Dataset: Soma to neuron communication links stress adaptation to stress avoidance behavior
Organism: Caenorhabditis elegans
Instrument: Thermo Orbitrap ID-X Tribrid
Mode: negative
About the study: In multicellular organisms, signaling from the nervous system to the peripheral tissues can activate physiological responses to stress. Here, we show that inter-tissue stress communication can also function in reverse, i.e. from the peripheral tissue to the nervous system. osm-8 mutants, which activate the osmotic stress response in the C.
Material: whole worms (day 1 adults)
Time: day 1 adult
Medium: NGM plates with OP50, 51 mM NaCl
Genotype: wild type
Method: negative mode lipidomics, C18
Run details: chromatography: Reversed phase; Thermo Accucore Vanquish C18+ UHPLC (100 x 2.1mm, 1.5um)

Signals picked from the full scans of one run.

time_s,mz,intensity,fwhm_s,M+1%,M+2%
679,701.4952,5.9e4,11,-,-
679,749.5119,5.7e4,6,-,-
681,1472.0698,1.3e5,21,98,45
681,724.4793,6.5e4,12,-,-
682,563.4679,1.5e5,15,50,-
682,707.4888,6.6e4,9,-,-
682,651.2515,6.5e4,8,-,-
684,782.5336,5.5e4,9,-,-
686,757.5019,2.1e5,9,41,-
686,924.5935,1.9e5,17,48,-
686,770.5334,1.9e5,11,50,-
686,408.3845,6.7e4,6,-,-
687,587.4892,2.3e5,8,49,-
687,886.5789,6.8e4,12,-,-
689,395.3164,6.3e4,93,-,-
690,353.3422,3.5e5,9,27,-
690,808.5489,1.9e5,9,53,-
692,758.5332,2.0e5,11,48,-
692,796.5106,5.3e4,8,-,-
692,353.3058,5.2e4,99,-,-
693,761.5330,1.4e5,9,44,-
693,824.5438,7.9e4,9,-,-
695,898.5781,1.8e5,12,63,-
695,790.5385,1.8e5,11,63,-
695,571.5306,9.0e4,6,-,-
695,802.5599,8.3e4,9,52,-
695,808.5116,6.2e4,12,-,-
695,467.3739,6.0e4,126,-,-
696,676.4916,1.3e5,9,-,-
696,1484.0699,1.0e5,6,91,-
696,816.5247,5.5e4,6,-,-
698,880.6062,4.7e5,23,53,-
698,774.5285,1.7e5,8,33,-
699,555.3839,4.4e5,9,50,-
699,780.5541,2.8e5,14,47,-
699,912.5937,8.1e4,6,-,-
699,633.4735,6.7e4,8,-,-
701,748.5276,1.9e5,8,-,-
701,782.5335,5.8e4,9,-,-
702,645.4733,3.2e5,8,43,-
702,669.5307,2.8e5,8,46,-
702,742.5385,2.7e5,11,57,-
702,882.6129,8.5e4,21,-,-
702,773.5326,8.4e4,12,-,-
702,725.5124,7.4e4,11,-,-
702,499.2547,6.0e4,96,-,-
702,517.2288,6.0e4,12,-,-
702,805.6057,5.6e4,8,-,-
702,257.2396,5.4e4,44,-,-
704,643.5518,5.2e5,8,39,-
704,719.5825,2.0e5,9,-,-
704,787.5877,1.8e5,12,61,-
704,633.5226,1.6e5,6,-,-
704,1454.1477,1.3e5,6,-,-
704,757.5281,1.2e5,6,-,-
704,739.5698,8.7e4,9,-,-
704,385.1502,7.2e4,53,-,-
704,846.5256,6.2e4,6,-,-
704,295.1551,5.2e4,52,-,-
705,674.5205,2.4e5,8,53,-
705,640.5522,1.7e5,8,41,-
705,614.5367,1.4e5,8,-,-
705,711.5386,8.9e4,6,-,-
705,687.4963,8.7e4,12,-,-
705,936.5932,8.5e4,14,-,-
705,744.6067,6.8e4,6,-,-
705,295.1187,6.7e4,72,-,-
705,311.1136,5.6e4,76,-,-
705,521.2602,5.5e4,47,-,-
707,657.5308,5.3e5,11,36,-
708,713.5121,2.8e5,12,-,-
708,654.5310,1.4e5,9,-,-
708,647.5022,1.3e5,8,-,-
708,733.5624,1.1e5,11,-,-
710,730.5388,3.2e5,11,48,-
710,671.5758,2.2e5,9,-,-
710,1424.1521,1.4e5,8,103,-
710,948.5932,7.3e4,9,-,-
710,261.1706,5.5e4,44,-,-
711,810.6129,5.5e5,11,-,-
711,797.6035,8.0e4,9,-,-
713,295.2278,7.0e4,333,-,-
713,707.4888,5.2e4,6,-,-
714,800.5440,5.4e5,8,46,11
714,834.5260,6.1e4,6,-,-
716,709.5046,1.9e5,12,55,-
716,587.4892,1.7e5,8,-,-
718,761.5332,1.9e5,11,58,-
718,950.6091,1.3e5,11,41,-
718,435.3453,7.0e4,6,-,-
719,793.5664,5.5e4,8,-,-
721,424.3795,1.3e5,9,-,-
721,796.5106,8.3e4,8,-,-
721,755.5426,8.0e4,6,-,-
722,808.5491,3.1e5,9,67,18
722,1486.0856,9.7e4,8,73,-
722,796.5492,6.8e4,11,-,-
724,1456.0394,7.2e4,6,85,-
724,962.6091,6.3e4,15,-,-
724,591.3023,5.5e4,139,-,-
725,756.5539,2.7e5,9,39,-
725,778.5391,1.8e5,8,26,-
725,740.5593,9.9e4,8,-,-
725,740.4797,9.2e4,9,-,-
727,822.5265,1.9e5,14,50,-
727,1482.0540,1.3e5,8,91,-
727,699.5115,7.2e4,6,-,-
727,270.2155,5.4e4,41,-,-
728,585.4850,1.4e5,6,-,-
728,522.4886,1.1e5,8,-,-
728,1444.0381,7.4e4,6,-,-
730,764.5228,4.9e5,9,45,-
730,1474.0858,8.9e4,18,104,-
730,838.5951,7.1e4,9,-,-
730,451.2183,6.0e4,75,-,-
731,780.5543,2.8e5,9,49,-
731,417.2127,2.7e5,846,-,-
731,844.5974,6.5e4,8,-,-
733,854.5906,3.8e5,8,58,-
733,614.5364,1.1e5,6,-,-
733,772.5493,8.1e4,17,-,-
733,784.5105,8.0e4,11,-,-
733,353.3059,5.3e4,53,-,-
734,394.3689,1.0e5,8,-,-
734,818.5690,9.7e4,9,-,-
734,365.2673,5.5e4,8,-,-
734,591.3386,5.4e4,40,-,-
734,573.2915,5.2e4,23,-,-
736,700.3729,8.9e4,9,-,-
736,705.3161,6.4e4,6,-,-
736,796.5107,6.1e4,9,-,-
737,792.5539,2.6e5,9,52,-
737,892.6062,2.3e5,11,58,-
737,612.5205,1.2e5,8,-,-
737,820.5499,7.0e4,11,-,-
737,552.4996,6.0e4,6,-,-
739,748.5278,1.3e5,11,39,-
739,812.6228,6.1e4,12,-,-
740,912.5936,2.5e5,20,56,-
740,1486.0855,2.0e5,9,92,44
740,778.5387,1.6e5,12,50,-
740,270.2519,5.6e4,31,-,-
742,784.5490,3.7e5,9,59,-
742,816.5754,2.5e5,11,42,-
742,762.5356,8.1e4,14,-,-
743,788.5437,2.5e5,11,51,-
743,758.5333,1.3e5,14,57,-
743,674.5212,7.1e4,8,-,-
743,654.5311,6.3e4,6,-,-
745,657.5311,1.9e5,9,47,-
745,787.5487,1.5e5,11,-,-
745,815.6201,8.6e4,6,-,-
745,850.5582,6.9e4,6,-,-
745,1444.1283,6.7e4,6,-,-
745,733.5623,5.5e4,6,-,-
747,274.1013,5.2e4,46,-,-
748,894.6219,2.8e5,11,63,21
748,443.4103,2.4e5,9,36,-
748,676.4917,1.7e5,8,-,-
748,820.5976,7.3e4,9,-,-
748,833.5653,6.4e4,14,72,-
750,760.5278,2.4e5,9,69,-
750,767.6031,1.4e5,9,-,-
750,529.4473,1.2e5,8,-,-
750,346.1586,5.2e4,94,-,-
751,806.5696,3.5e5,9,49,17
751,313.0785,1.8e5,9,-,-
751,683.4890,5.9e4,9,-,-
751,834.5262,5.8e4,6,-,-
753,723.5204,5.3e5,9,48,13
753,826.5593,1.4e5,11,53,-
754,842.5905,4.0e5,11,48,15
754,756.5543,3.7e5,14,58,-
754,701.5125,1.2e5,8,-,-
754,700.4795,1.1e5,8,-,-
754,545.2603,5.7e4,178,-,-
754,573.3280,5.7e4,85,-,-
754,476.2579,5.4e4,34,-,-
756,443.2473,3.5e5,12,22,-
756,808.5494,3.3e5,8,51,-
756,792.5754,1.7e5,11,42,-
756,505.2289,6.9e4,119,-,-
756,257.2121,6.4e4,155,-,-
756,718.5390,5.8e4,6,-,-
757,846.5254,3.9e5,11,50,-
757,820.6157,3.8e5,6,51,-
757,864.6112,2.5e5,9,53,-
757,709.5512,2.2e5,9,43,-
757,917.6016,1.3e5,6,81,-
757,764.5589,1.2e5,6,-,-
757,863.5648,9.4e4,8,-,-
757,871.6119,7.7e4,6,-,-
757,793.5986,7.0e4,6,-,-
757,393.2128,6.5e4,35,-,-
757,327.1086,5.9e4,18,-,-
757,561.3280,5.5e4,98,-,-
757,443.3012,5.4e4,41,-,-
759,798.5645,1.8e5,11,38,-
759,515.2860,9.8e4,29,-,-
759,757.6182,6.6e4,6,-,-
759,507.2445,5.8e4,53,-,-
760,780.5548,8.2e4,9,-,-
760,519.3173,6.4e4,64,-,-
760,789.6121,6.1e4,8,-,-
760,473.2027,5.7e4,99,-,-
760,465.2341,5.2e4,37,-,-
762,720.3546,1.2e5,8,-,-
762,353.2695,8.0e4,34,-,-
762,376.1691,5.8e4,107,-,-
762,559.3488,5.6e4,90,-,-
762,409.3320,5.2e4,56,-,-
763,685.5620,2.4e5,8,38,-
763,962.6089,1.4e5,9,-,-
763,822.5263,8.6e4,6,-,-
763,776.5437,8.4e4,11,-,-
763,713.5124,6.9e4,8,-,-
763,423.3841,5.9e4,178,-,-
763,421.2440,5.9e4,212,-,-
763,515.3223,5.4e4,155,-,-
765,750.5437,6.0e4,6,-,-
766,786.5644,1.4e5,9,63,-
766,821.6385,7.3e4,6,-,-
768,848.5410,1.1e5,9,-,-
768,365.2674,5.4e4,21,-,-
769,894.6218,3.9e5,11,54,24
769,728.5577,8.1e4,11,-,-
769,427.2335,7.1e4,219,-,-
769,906.6215,6.2e4,6,-,-
771,685.5045,5.0e5,11,46,16
771,647.4891,1.0e5,14,-,-
771,531.3174,9.0e4,69,-,-
771,401.2542,8.9e4,644,-,-
771,760.5493,6.8e4,23,-,-
771,305.1241,6.0e4,123,-,-
771,289.9926,5.2e4,59,-,-
772,788.5437,3.6e5,11,42,-
772,722.5124,2.2e5,9,-,-
772,419.2284,2.1e5,458,-,-
772,710.5124,7.2e4,8,-,-
772,369.2280,6.4e4,245,-,-
772,513.2705,5.8e4,21,-,-
772,427.3426,5.5e4,158,-,-
772,603.3023,5.4e4,23,-,-
774,810.5259,2.5e5,12,53,-
774,1458.0546,1.8e5,8,90,34
774,459.2597,1.5e5,423,-,-
774,455.2648,7.2e4,161,-,-
774,485.2390,7.1e4,152,-,-
774,473.3999,7.1e4,6,-,-
774,787.6298,6.5e4,6,-,-
774,415.2698,6.5e4,347,-,-
774,383.3163,6.3e4,29,-,-
774,499.2910,6.0e4,146,-,-
774,416.2368,6.0e4,53,-,-
774,471.3325,5.4e4,40,-,-
775,663.5334,3.2e5,8,41,23
775,1357.0875,2.9e5,8,83,-
775,769.5803,2.0e5,9,46,-
775,627.5556,1.8e5,8,-,-
775,773.6142,1.7e5,9,59,-
775,749.5927,1.5e5,8,-,-
775,673.5622,1.3e5,9,-,-
775,741.5487,1.2e5,9,-,-
775,705.3162,1.2e5,14,-,-
775,787.5386,1.1e5,8,-,-
775,645.2954,9.1e4,12,-,-
775,1420.0385,9.0e4,6,-,-
775,772.5096,7.3e4,8,-,-
775,529.3017,6.9e4,24,-,-
775,404.2004,5.8e4,193,-,-
775,388.2055,5.6e4,27,-,-
777,815.6610,3.4e5,8,52,-
777,748.5274,1.2e5,11,-,-
779,373.1865,3.8e5,936,-,-
779,850.5956,3.2e5,8,64,-
779,615.4840,2.7e5,9,43,-
779,375.2385,7.4e4,171,-,-
779,471.2962,5.8e4,166,-,-
779,391.2334,5.7e4,183,-,-
779,411.2022,5.5e4,49,-,-
780,819.6222,4.6e5,9,55,-
780,736.5280,3.9e5,9,48,-
780,760.5281,3.4e5,9,54,-
780,299.2591,6.9e4,75,-,-
780,573.2916,6.1e4,34,-,-
780,420.2318,5.7e4,143,-,-
780,478.2375,5.2e4,37,-,-
782,938.6093,2.1e5,9,54,-
782,792.5753,1.8e5,8,60,-
782,771.5176,8.6e4,6,-,-
782,784.5110,7.4e4,6,-,-
782,671.5831,7.3e4,6,-,-
782,459.2961,6.2e4,163,-,-
783,685.5619,2.1e5,9,49,-
783,742.5386,1.5e5,11,57,-
783,599.5004,9.9e4,8,-,-
783,395.3164,5.6e4,91,-,-
783,1462.0846,5.3e4,6,-,-
785,746.5336,1.4e5,9,-,-
785,536.5043,1.2e5,6,-,-
785,900.5929,7.5e4,9,-,-
786,780.5541,1.4e5,9,68,-
786,810.5646,7.4e4,8,-,-
786,790.5384,5.6e4,8,-,-
788,772.5490,3.8e5,9,44,-
788,1488.1011,1.6e5,9,98,47
788,726.4947,7.0e4,8,-,-
789,806.5697,4.5e5,9,56,-
789,495.4780,3.9e5,9,31,-
789,880.6062,2.8e5,11,57,-
789,709.5043,6.4e4,9,-,-
791,584.5256,1.3e5,6,-,-
792,393.3735,5.2e4,9,-,-
794,926.6092,2.2e5,23,59,22
794,718.3144,2.0e5,9,-,-
795,766.5385,1.9e5,14,-,-
795,710.5124,1.3e5,9,-,-
795,792.5540,7.1e4,8,-,-
797,685.5046,4.5e5,14,-,-
797,699.5777,3.7e5,9,49,-
797,359.2436,6.0e4,27,-,-
798,847.5814,5.3e4,20,-,-
800,859.6504,3.2e5,8,56,19
800,822.5260,7.5e4,9,-,-
800,403.2698,7.3e4,379,-,-
800,699.5162,5.5e4,8,-,-
801,810.5260,1.6e5,11,51,-
801,1458.0549,6.2e4,6,90,-
803,591.3386,5.9e4,64,-,-
803,409.2957,5.3e4,58,-,-
803,409.3320,5.2e4,27,-,-
804,851.6484,3.4e5,11,54,-
804,635.4891,1.4e5,17,43,-
804,660.4970,7.0e4,8,-,-
804,491.2859,6.6e4,24,-,-
804,774.5649,5.8e4,6,-,-
806,449.3611,1.3e5,8,-,-
806,438.3950,9.4e4,8,-,-
807,727.5276,1.7e5,11,-,-
807,806.5910,1.1e5,9,52,-
807,705.3160,5.7e4,6,-,-
809,894.6220,2.1e5,11,74,-
809,860.5412,1.4e5,9,51,-
809,742.5395,1.1e5,9,-,-
809,845.6367,8.6e4,9,-,-
809,647.4890,5.9e4,9,-,-
812,782.5698,5.2e5,9,54,-
812,673.5045,3.0e5,27,59,17
812,437.3058,1.1e5,6,-,-
812,798.5644,7.5e4,17,-,-
812,332.1432,6.7e4,201,-,-
814,736.5282,4.2e5,9,50,-
814,772.5492,3.0e5,11,46,-
814,792.5542,2.0e5,11,57,-
814,698.5125,1.3e5,11,-,-
814,257.2121,5.4e4,40,-,-
815,744.5545,2.4e5,11,46,-
815,836.5419,1.2e5,11,69,-
817,906.6219,4.8e5,9,57,19
817,628.5522,4.0e5,8,43,-
817,810.5646,2.4e5,12,51,-
817,848.5413,1.2e5,9,67,-
817,314.0099,6.4e4,88,-,-
818,802.5596,4.3e5,11,49,11
818,713.2884,2.3e5,8,-,-
818,952.6249,9.4e4,9,71,-
820,699.5200,5.5e5,11,54,-
820,776.5802,2.5e5,9,41,-
820,710.3138,1.8e5,9,-,-
820,723.5203,1.6e5,12,-,-
823,626.5364,4.5e5,9,41,-
823,566.5150,2.1e5,8,39,-
823,453.4310,1.1e5,9,-,-
824,762.5435,3.8e5,9,55,-
824,964.6247,1.9e5,8,46,-
824,383.2436,7.4e4,270,-,-
826,774.5439,3.3e5,9,55,15
826,457.2441,1.2e5,75,-,-
826,411.2022,6.4e4,17,-,-
827,661.5048,2.9e5,8,47,-
827,782.5697,2.3e5,9,60,-
827,421.2440,6.9e4,40,-,-
827,573.2915,6.2e4,53,-,-
827,353.3059,5.9e4,142,-,-
827,274.1013,5.5e4,137,-,-
829,690.5076,5.4e5,9,41,-
829,830.5309,4.2e5,9,39,-
829,1498.0652,2.9e5,8,110,-
829,711.5204,1.8e5,12,70,-
829,759.5170,9.7e4,6,-,-
829,688.5286,9.2e4,14,-,-
829,561.3281,6.5e4,30,-,-
829,443.3010,6.3e4,43,-,-
829,828.6118,6.1e4,9,-,-
829,455.3376,5.9e4,143,-,-
829,474.2863,5.9e4,72,-,-
829,507.2446,5.8e4,30,-,-
830,748.4838,1.6e5,8,45,-
830,748.5633,1.5e5,6,-,-
830,939.6641,1.2e5,8,77,-
